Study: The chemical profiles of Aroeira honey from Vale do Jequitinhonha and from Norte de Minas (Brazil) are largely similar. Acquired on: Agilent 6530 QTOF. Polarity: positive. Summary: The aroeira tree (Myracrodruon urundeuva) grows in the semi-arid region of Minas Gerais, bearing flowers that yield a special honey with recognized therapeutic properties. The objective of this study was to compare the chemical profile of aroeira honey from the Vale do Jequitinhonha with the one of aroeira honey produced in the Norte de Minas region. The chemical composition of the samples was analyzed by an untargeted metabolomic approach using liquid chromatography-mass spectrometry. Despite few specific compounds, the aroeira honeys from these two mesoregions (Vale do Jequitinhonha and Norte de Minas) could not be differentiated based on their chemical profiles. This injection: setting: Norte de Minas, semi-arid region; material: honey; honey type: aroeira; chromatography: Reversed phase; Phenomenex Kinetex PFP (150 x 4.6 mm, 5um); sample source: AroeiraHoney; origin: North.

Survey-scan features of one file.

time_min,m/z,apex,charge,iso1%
9.12,232.134,2.5e3,-,-
9.12,149.096,1.8e3,-,-
9.12,349.099,1.1e3,-,-
9.13,313.118,1.5e3,-,-
9.13,167.034,1.1e3,-,-
9.13,359.127,1.1e3,-,-
9.13,188.071,1.5e3,-,-
9.13,353.305,1.1e3,-,-
9.13,347.087,1.1e3,-,-
9.13,116.932,1.1e3,-,-
9.14,455.152,4.1e3,1,32
9.14,223.095,2.1e3,-,-
9.14,114.948,1.3e3,-,-
9.14,301.193,1.1e3,-,-
9.15,357.210,3.0e3,-,-
9.15,377.144,1.8e3,-,-
9.15,345.120,1.7e3,-,-
9.15,345.148,1.2e3,-,-
9.15,463.174,1.2e3,-,-
9.16,387.169,3.7e3,-,-
9.16,309.126,2.1e3,-,-
9.16,449.194,1.9e3,-,-
9.16,141.127,1.6e3,-,-
9.16,215.123,1.4e3,-,-
9.16,245.021,1.4e3,-,-
9.16,553.268,1.4e3,-,-
9.16,333.190,1.3e3,-,-
9.16,256.096,1.2e3,-,-
9.17,243.090,5.2e3,-,-
9.17,207.114,4.2e3,-,-
9.17,195.078,3.1e3,-,-
9.17,597.295,3.0e3,1,41
9.17,393.122,2.3e3,-,-
9.17,379.150,2.1e3,1,41
9.17,389.155,2.1e3,-,-
9.17,123.098,1.8e3,-,-
9.17,477.234,1.7e3,-,-
9.17,443.137,1.7e3,-,-
9.17,231.081,1.5e3,-,-
9.17,169.122,1.4e3,-,-
9.17,543.222,1.2e3,-,-
9.18,119.086,2.8e3,-,-
9.18,216.121,2.0e3,-,-
9.18,383.030,1.8e3,-,-
9.18,425.126,1.7e3,-,-
9.18,125.028,1.6e3,-,-
9.18,349.185,1.4e3,-,-
9.18,171.139,1.4e3,-,-
9.18,269.077,1.4e3,-,-
9.18,572.145,1.3e3,-,-
9.18,213.074,1.2e3,-,-
9.18,475.181,1.2e3,-,-
9.18,259.064,1.2e3,-,-
9.18,473.189,1.2e3,-,-
9.18,357.144,1.2e3,-,-
9.18,151.111,1.0e3,-,-
9.18,541.111,4.9e3,-,-
9.18,243.024,4.9e3,1,17
9.18,143.001,4.2e3,-,-
9.18,421.254,4.0e3,-,-
9.18,105.044,2.7e3,-,-
9.18,111.012,2.7e3,-,-
9.18,290.094,2.4e3,-,-
9.18,399.259,2.3e3,-,-
9.18,307.057,2.3e3,-,-
9.18,581.263,2.2e3,-,-
9.18,237.080,2.2e3,-,-
9.18,383.238,2.1e3,-,-
9.18,133.102,2.1e3,-,-
9.18,192.106,2.0e3,-,-
9.18,213.108,2.0e3,-,-
9.18,497.235,1.9e3,-,-
9.18,123.012,1.8e3,-,-
9.18,413.197,1.6e3,-,-
9.18,536.192,1.5e3,-,-
9.18,619.071,1.4e3,-,-
9.18,272.072,1.3e3,-,-
9.18,428.201,1.2e3,-,-
9.18,128.143,1.1e3,-,-
9.18,525.139,1.0e3,-,-
9.19,365.226,5.2e3,1,26
9.19,227.096,5.0e3,-,-
9.19,253.053,4.3e3,1,23
9.19,182.123,4.2e3,-,-
9.19,430.202,3.6e3,-,-
9.19,543.108,3.6e3,1,25
9.19,579.089,2.7e3,-,-
9.19,573.142,2.6e3,-,-
9.19,227.055,2.6e3,-,-
9.19,331.061,2.6e3,-,-
9.19,123.116,2.5e3,-,-
9.19,120.091,2.3e3,-,-
9.19,305.054,2.2e3,-,-
9.19,291.077,2.1e3,-,-
9.19,285.055,2.0e3,-,-
9.19,599.069,2.0e3,-,-
9.19,267.067,1.9e3,-,-
9.19,141.022,1.7e3,-,-
9.19,439.233,1.7e3,-,-
9.19,348.050,1.7e3,-,-
9.19,138.069,1.6e3,-,-
9.19,151.043,1.6e3,-,-
9.19,459.209,1.6e3,-,-
9.19,119.017,1.5e3,-,-
9.19,621.074,1.5e3,-,-
9.19,157.054,1.5e3,-,-
9.19,466.190,1.5e3,-,-
9.19,308.132,1.4e3,-,-
9.19,527.223,1.4e3,-,-
9.19,354.148,1.3e3,-,-
9.19,549.127,1.3e3,-,-
9.19,380.988,1.3e3,-,-
9.19,423.154,1.3e3,-,-
9.19,264.130,1.2e3,-,-
9.19,162.081,1.2e3,-,-
9.19,423.231,1.2e3,-,-
9.19,281.142,1.1e3,-,-
9.20,263.131,4.7e3,-,-
9.20,565.108,4.7e3,1,30
9.20,571.144,4.1e3,-,-
9.20,325.026,3.6e3,-,-
9.20,223.064,3.6e3,-,-
9.20,105.070,3.6e3,-,-
9.20,221.103,3.4e3,-,-
9.20,545.132,2.9e3,1,38
9.20,245.062,2.6e3,-,-
9.20,577.091,2.2e3,-,-
9.20,266.067,1.9e3,-,-
9.20,124.992,1.8e3,-,-
9.20,291.081,1.7e3,-,-
9.20,140.068,1.7e3,-,-
9.20,466.185,1.4e3,-,-
9.20,499.230,1.2e3,-,-
9.20,125.096,1.1e3,-,-
9.21,438.237,4.5e3,-,-
9.21,249.093,3.0e3,1,24
9.21,383.299,2.3e3,-,-
9.21,277.095,2.2e3,-,-
9.21,248.097,1.8e3,-,-
9.21,601.068,1.7e3,-,-
9.21,542.108,1.7e3,-,-
9.21,454.272,1.4e3,-,-
9.21,588.133,1.2e3,-,-
9.21,196.160,1.1e3,-,-
9.21,183.101,1.1e3,-,-
9.22,465.190,2.3e3,-,-
9.22,541.225,2.1e3,-,-
9.22,108.997,1.5e3,-,-
9.22,314.127,1.4e3,-,-
9.23,371.171,3.5e3,1,31
9.23,211.086,2.3e3,-,-
9.23,318.109,2.0e3,-,-
9.23,540.103,1.3e3,-,-
9.23,533.264,1.3e3,-,-
9.23,600.074,1.1e3,-,-
9.24,449.198,2.3e3,-,-
9.24,261.130,1.4e3,-,-
9.24,228.100,1.4e3,-,-
9.24,411.199,1.2e3,-,-
9.24,116.933,1.1e3,-,-
9.25,147.056,4.1e3,-,-
9.26,303.138,2.2e3,-,-
9.26,257.099,2.1e3,-,-
9.26,376.127,1.1e3,-,-
9.26,345.149,1.1e3,-,-
9.26,121.101,1.1e3,-,-
9.27,285.124,4.6e3,-,-
9.27,319.174,2.5e3,-,-
9.27,167.107,1.8e3,-,-
9.27,193.142,1.8e3,-,-
9.27,347.087,1.5e3,-,-
9.27,141.038,1.3e3,-,-
9.27,413.134,1.2e3,-,-
9.27,162.111,1.1e3,-,-
9.28,287.103,4.0e3,1,30
9.28,255.109,2.0e3,-,-
9.28,259.114,1.6e3,-,-
9.28,463.173,1.5e3,-,-
9.28,108.079,1.3e3,-,-
9.28,257.130,1.1e3,-,-
9.29,411.163,3.3e3,1,31
9.29,261.125,1.2e3,-,-
9.29,149.097,1.1e3,-,-
9.29,294.133,1.1e3,-,-
9.29,363.113,1.1e3,-,-
9.29,271.086,4.5e3,-,-
9.29,289.163,4.4e3,-,-
9.29,215.082,3.9e3,-,-
9.29,169.077,2.6e3,-,-
9.29,123.101,1.9e3,-,-
9.29,129.104,1.2e3,-,-
9.29,178.085,1.1e3,-,-
9.29,170.996,1.1e3,-,-
9.29,239.083,1.1e3,-,-
9.29,261.052,1.1e3,-,-
9.30,336.106,1.7e3,-,-
9.30,513.160,1.2e3,-,-
9.30,349.100,1.2e3,-,-
9.30,122.968,1.1e3,-,-
9.30,137.964,1.1e3,-,-
